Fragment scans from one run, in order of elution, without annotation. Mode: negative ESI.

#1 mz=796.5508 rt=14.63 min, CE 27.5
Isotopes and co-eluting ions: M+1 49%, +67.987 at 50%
79.872	2
91.972	3
91.978	6
142.044	2
188.128	2
253.219	3
281.249	100
283.264	3
323.183	2
333.280	3
461.480	2
464.314	7
728.559	4

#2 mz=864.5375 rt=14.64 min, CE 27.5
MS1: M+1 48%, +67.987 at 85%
61.988	10
87.971	6
91.973	21
237.154	6
266.335	8
281.200	6
281.249	100
363.751	7
415.770	6
464.315	10
567.976	6
711.841	7
728.560	22

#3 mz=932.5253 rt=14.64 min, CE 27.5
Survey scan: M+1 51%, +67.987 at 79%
91.974	38
112.987	14
178.799	7
202.088	9
281.248	100
464.318	11
728.561	33

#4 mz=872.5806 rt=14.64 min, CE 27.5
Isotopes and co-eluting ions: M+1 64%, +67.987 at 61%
66.006	23
87.033	20
91.973	46
91.978	42
112.987	29
279.233	97
283.242	36
297.280	34
303.231	30
307.265	88
325.312	34
327.233	100
357.279	39
408.790	22
494.358	43
795.164	28
804.593	35
812.616	29

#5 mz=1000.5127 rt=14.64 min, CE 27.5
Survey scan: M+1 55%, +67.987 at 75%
91.977	25
94.052	13
112.987	34
281.248	100
728.556	44
936.305	17

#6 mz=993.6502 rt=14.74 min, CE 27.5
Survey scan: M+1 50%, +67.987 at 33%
91.972	2
112.987	100
168.045	2
180.974	3
797.654	21

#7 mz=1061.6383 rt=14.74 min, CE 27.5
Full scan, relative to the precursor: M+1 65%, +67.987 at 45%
91.973	8
91.979	6
101.102	2
112.987	100
138.823	3
180.974	7
337.952	3

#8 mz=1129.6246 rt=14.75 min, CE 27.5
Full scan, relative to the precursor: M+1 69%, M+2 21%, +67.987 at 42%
91.974	40
111.088	10
112.987	100
180.974	14
196.059	9
215.774	11
248.962	16
259.210	9
607.262	10
889.773	11

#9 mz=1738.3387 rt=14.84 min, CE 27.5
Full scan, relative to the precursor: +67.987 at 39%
161.115	2
168.044	8
194.091	2
203.069	2
304.248	2
341.371	3
797.656	100
797.807	5
798.660	46
917.754	3
1225.308	3
1497.743	4

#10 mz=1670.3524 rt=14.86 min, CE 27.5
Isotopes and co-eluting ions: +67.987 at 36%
168.044	13
797.655	100
798.658	77

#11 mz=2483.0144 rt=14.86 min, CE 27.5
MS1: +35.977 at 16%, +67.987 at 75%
189.821	2
362.266	2
452.602	3
701.644	2
797.656	100
798.662	21
996.053	3
998.412	3
2284.419	4

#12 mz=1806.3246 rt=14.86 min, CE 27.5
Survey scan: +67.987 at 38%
131.656	5
168.043	10
212.858	6
252.664	6
341.218	6
797.658	100
798.660	42
816.030	8

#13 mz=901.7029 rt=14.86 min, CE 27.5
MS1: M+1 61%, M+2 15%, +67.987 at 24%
89.025	100
91.973	29
168.045	17
196.937	10
797.654	91

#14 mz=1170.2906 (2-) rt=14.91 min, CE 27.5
248.700	27
285.694	25
330.826	25
381.203	30
521.076	33
554.795	45
644.354	36
760.750	32
797.658	100
979.757	42
1482.898	42

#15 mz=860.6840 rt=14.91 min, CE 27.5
78.959	4
91.974	2
168.044	12
169.048	2
224.070	2
281.250	6
283.264	35
309.280	100
508.341	5
799.660	3
800.663	25

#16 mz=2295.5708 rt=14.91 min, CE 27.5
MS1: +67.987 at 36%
157.445	6
214.699	8
227.164	7
234.660	8
306.084	40
321.177	10
322.779	10
370.132	10
498.241	10
514.066	11
657.963	10
758.800	12
771.769	11
1175.815	20
1482.912	100
1483.895	46

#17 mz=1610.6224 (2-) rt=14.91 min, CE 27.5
281.250	51
306.085	36
402.085	11
497.740	13
656.350	12
730.585	57
797.660	82
798.659	41
872.136	13
1482.910	70
1483.902	100
1484.902	33
2947.832	18

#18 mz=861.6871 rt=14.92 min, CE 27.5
91.972	2
91.978	2
168.044	7
224.071	2
281.249	4
282.253	4
283.264	37
284.268	22
309.280	100
310.283	76
508.343	3
509.343	2
800.648	2
801.638	15

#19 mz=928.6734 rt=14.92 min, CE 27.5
81.030	3
91.976	25
107.895	3
112.987	100
114.992	4
123.994	4
132.067	4
325.811	4
718.103	4

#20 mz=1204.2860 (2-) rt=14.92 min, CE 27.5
177.091	57
226.115	54
259.634	67
295.068	54
354.264	74
405.295	68
477.600	65
629.154	87
688.191	91
1806.025	100

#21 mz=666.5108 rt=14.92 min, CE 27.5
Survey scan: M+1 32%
78.959	26
91.978	36
152.997	34
185.922	12
241.218	100
280.769	13
288.292	37
377.206	14

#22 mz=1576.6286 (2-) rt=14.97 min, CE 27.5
227.431	18
243.627	21
356.519	27
356.560	22
369.732	24
506.883	28
759.539	26
797.659	100
798.659	56
1212.791	33
1377.986	30
1482.903	61
3047.534	47
3121.038	37

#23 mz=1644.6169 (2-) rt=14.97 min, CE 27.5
250.713	7
307.040	7
366.223	8
550.064	8
771.640	91
772.646	82
797.657	100
798.656	91
857.594	10
1482.914	19
1483.920	15
2242.340	14

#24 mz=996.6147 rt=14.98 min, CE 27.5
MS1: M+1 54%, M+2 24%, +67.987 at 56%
91.974	45
112.987	100
226.113	6
623.327	7
848.870	6

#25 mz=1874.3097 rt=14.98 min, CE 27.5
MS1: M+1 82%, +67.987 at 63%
214.108	53
270.299	65
277.693	57
746.140	85
1173.169	98
1564.760	100
1722.153	91

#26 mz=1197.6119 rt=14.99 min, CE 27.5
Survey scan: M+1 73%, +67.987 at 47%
91.974	77
103.054	29
104.959	22
112.987	100
161.157	22
180.974	32
248.960	42
269.951	21
271.741	22
291.950	19
449.091	24
672.679	28
891.513	25

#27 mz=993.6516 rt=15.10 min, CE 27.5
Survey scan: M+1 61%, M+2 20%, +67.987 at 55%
91.975	19
112.987	100
180.974	5
216.061	4
233.076	4
244.907	5
265.215	4
268.710	4
280.867	4
369.203	5
372.354	4
620.975	4
654.928	4
672.341	4
797.653	13

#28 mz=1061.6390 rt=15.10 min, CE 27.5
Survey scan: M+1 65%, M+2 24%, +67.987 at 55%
91.975	62
112.987	100
128.012	6
128.978	6
136.073	7
329.683	7
334.125	7
385.331	7

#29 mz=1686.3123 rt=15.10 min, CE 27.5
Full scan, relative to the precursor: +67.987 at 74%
129.817	18
168.709	20
182.033	23
195.177	21
200.126	20
213.112	21
368.822	24
411.478	25
411.938	26
771.637	100
772.646	51
1147.085	36

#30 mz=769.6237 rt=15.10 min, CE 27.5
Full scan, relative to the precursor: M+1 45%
76.943	19
78.959	27
91.975	33
97.961	20
140.013	100
177.109	20
213.922	20
259.180	22
283.222	18
285.967	22
476.799	19
567.719	22
769.626	85

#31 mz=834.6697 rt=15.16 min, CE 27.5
78.959	2
91.972	3
91.978	5
168.044	9
255.233	3
283.264	100
283.298	2
508.342	3
773.648	2
774.646	21

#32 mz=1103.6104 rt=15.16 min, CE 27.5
91.973	12
112.987	47
120.078	3
180.974	8
196.145	3
220.147	13
221.155	71
222.158	12
236.106	100
237.110	15
248.960	8
293.176	26
294.180	7
309.814	4
347.337	3
1073.993	4

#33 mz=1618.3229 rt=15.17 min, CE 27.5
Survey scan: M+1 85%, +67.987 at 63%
138.227	6
164.678	6
167.494	6
167.671	7
193.287	7
297.104	9
335.148	11
339.057	9
646.615	12
771.639	100
1519.164	12

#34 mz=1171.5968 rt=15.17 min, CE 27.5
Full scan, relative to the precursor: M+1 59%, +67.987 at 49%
91.973	27
91.978	28
112.987	100
180.974	21
206.121	16
248.962	20
484.042	18
538.685	21
561.576	20
596.507	18
1113.649	23

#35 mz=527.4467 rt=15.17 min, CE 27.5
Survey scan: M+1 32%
58.422	1
58.605	2
58.608	5
60.626	1
64.838	1
77.440	1
78.486	1
85.603	1
91.974	3
201.443	1
527.447	100

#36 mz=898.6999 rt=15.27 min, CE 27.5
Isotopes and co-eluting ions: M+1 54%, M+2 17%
89.025	100
91.977	3
646.618	2

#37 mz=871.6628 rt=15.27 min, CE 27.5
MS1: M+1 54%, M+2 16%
61.988	100
91.976	6

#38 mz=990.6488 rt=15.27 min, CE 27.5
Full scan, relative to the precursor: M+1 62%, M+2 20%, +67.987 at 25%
73.887	4
91.977	26
112.987	100
128.003	5
153.858	5
186.167	5
219.996	5
530.033	6

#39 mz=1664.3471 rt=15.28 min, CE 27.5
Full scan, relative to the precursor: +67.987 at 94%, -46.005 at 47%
171.955	16
218.735	14
268.837	19
333.944	23
403.384	20
646.620	100
646.711	20
808.671	45
933.660	28
1281.687	29
1544.006	27

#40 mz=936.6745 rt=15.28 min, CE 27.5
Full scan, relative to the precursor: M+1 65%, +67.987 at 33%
82.946	66
91.978	21
126.907	37
126.937	100
126.946	13
127.003	54
132.098	9
253.738	9
303.233	46
365.341	25
845.683	11

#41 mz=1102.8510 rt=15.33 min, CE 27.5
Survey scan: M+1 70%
83.962	7
91.971	13
91.978	24
112.987	9
119.050	7
220.149	12
221.155	68
236.106	100
249.877	8
293.176	28

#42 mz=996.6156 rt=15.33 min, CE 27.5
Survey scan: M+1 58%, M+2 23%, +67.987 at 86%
91.977	25
112.987	100
577.975	11
849.460	12

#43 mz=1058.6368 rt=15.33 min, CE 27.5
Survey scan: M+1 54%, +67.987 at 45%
91.976	100
210.790	31
211.024	25
278.116	24
464.340	25
883.071	27
900.564	30
926.401	28

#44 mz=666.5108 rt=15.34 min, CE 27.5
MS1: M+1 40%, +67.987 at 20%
78.960	18
91.972	24
91.978	31
117.884	14
152.998	50
188.881	12
220.126	13
241.218	100
288.293	43
299.802	13
377.213	18
646.803	14

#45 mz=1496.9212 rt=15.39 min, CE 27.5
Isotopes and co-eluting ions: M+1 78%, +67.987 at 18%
142.057	27
176.083	25
306.084	100
441.337	25
645.859	31
684.467	35
1047.320	35
1496.915	96

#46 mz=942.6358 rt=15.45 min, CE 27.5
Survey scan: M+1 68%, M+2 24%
91.972	24
91.978	46
100.934	19
115.922	100
135.941	12
158.977	80
486.818	13
918.653	14

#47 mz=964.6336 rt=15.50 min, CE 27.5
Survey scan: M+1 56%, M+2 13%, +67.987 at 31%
91.974	77
91.980	28
94.930	13
112.987	100
142.050	14
171.994	16
217.827	14
223.758	14
266.256	16
786.873	17
915.988	21

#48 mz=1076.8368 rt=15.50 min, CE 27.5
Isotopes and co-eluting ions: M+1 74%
91.977	24
100.910	5
112.988	8
220.148	18
221.156	66
236.106	100
293.175	32
373.173	7
446.869	7
554.111	7
995.633	8

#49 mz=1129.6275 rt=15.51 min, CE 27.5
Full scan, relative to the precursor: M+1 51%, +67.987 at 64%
85.974	8
91.975	44
112.987	100
180.974	22
248.962	14
333.253	8
973.833	9

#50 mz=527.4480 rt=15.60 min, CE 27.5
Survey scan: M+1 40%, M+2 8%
58.608	5
527.447	100

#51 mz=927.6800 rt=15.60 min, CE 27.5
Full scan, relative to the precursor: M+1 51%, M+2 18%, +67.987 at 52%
91.971	6
91.978	11
112.987	100
168.045	5
799.669	14

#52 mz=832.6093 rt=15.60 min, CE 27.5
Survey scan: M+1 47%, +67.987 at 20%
91.975	28
126.965	6
162.828	6
168.044	24
255.313	6
259.967	7
281.249	100
283.264	25
772.647	41

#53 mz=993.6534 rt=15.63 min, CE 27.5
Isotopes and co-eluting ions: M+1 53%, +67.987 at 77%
91.977	29
95.988	6
100.955	6
112.987	100
467.862	7
640.666	7
797.656	20

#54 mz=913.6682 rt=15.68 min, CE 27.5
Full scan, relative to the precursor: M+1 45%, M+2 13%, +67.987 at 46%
91.972	14
91.977	39
104.072	11
112.987	100
279.234	30
283.264	13
361.312	24
362.317	22
570.289	11
785.653	28

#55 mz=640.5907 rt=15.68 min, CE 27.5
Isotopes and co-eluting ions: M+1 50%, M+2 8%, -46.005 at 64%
91.976	100
95.069	24
381.846	30
455.056	29
574.909	35
594.588	98

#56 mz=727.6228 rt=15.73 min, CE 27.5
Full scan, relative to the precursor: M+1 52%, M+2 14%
61.988	100
91.972	7
91.978	13
162.854	4
170.842	4
279.232	4
375.675	4

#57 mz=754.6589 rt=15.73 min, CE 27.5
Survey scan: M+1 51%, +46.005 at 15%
60.089	3
89.025	100
91.972	6
91.978	7
96.055	3
151.842	3
189.899	3
354.335	3
457.713	3

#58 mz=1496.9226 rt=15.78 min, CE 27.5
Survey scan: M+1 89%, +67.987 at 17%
115.055	37
306.083	100
583.796	54
779.914	44
885.909	53
1136.952	52
1435.056	56
1496.924	70

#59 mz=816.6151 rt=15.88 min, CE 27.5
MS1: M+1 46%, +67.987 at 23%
91.973	11
281.249	100
415.321	4
433.310	5
646.662	4

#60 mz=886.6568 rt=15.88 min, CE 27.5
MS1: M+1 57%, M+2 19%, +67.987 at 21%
66.056	7
69.917	8
91.977	38
110.006	9
118.139	8
168.044	13
172.100	8
215.992	9
279.233	100
281.956	10
339.327	34
340.073	9
380.906	9
594.957	11
605.239	9
826.678	16

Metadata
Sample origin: Mus musculus
MS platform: Thermo Q Exactive Orbitrap
Run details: treatment: vehicle; material: blood plasma; medium: linoleic acid-enriched diet; chromatography: Reversed phase; Thermo Acclaim C30 (150 x 2.1mm,3um); diet: LA; sample source: Plasma
Data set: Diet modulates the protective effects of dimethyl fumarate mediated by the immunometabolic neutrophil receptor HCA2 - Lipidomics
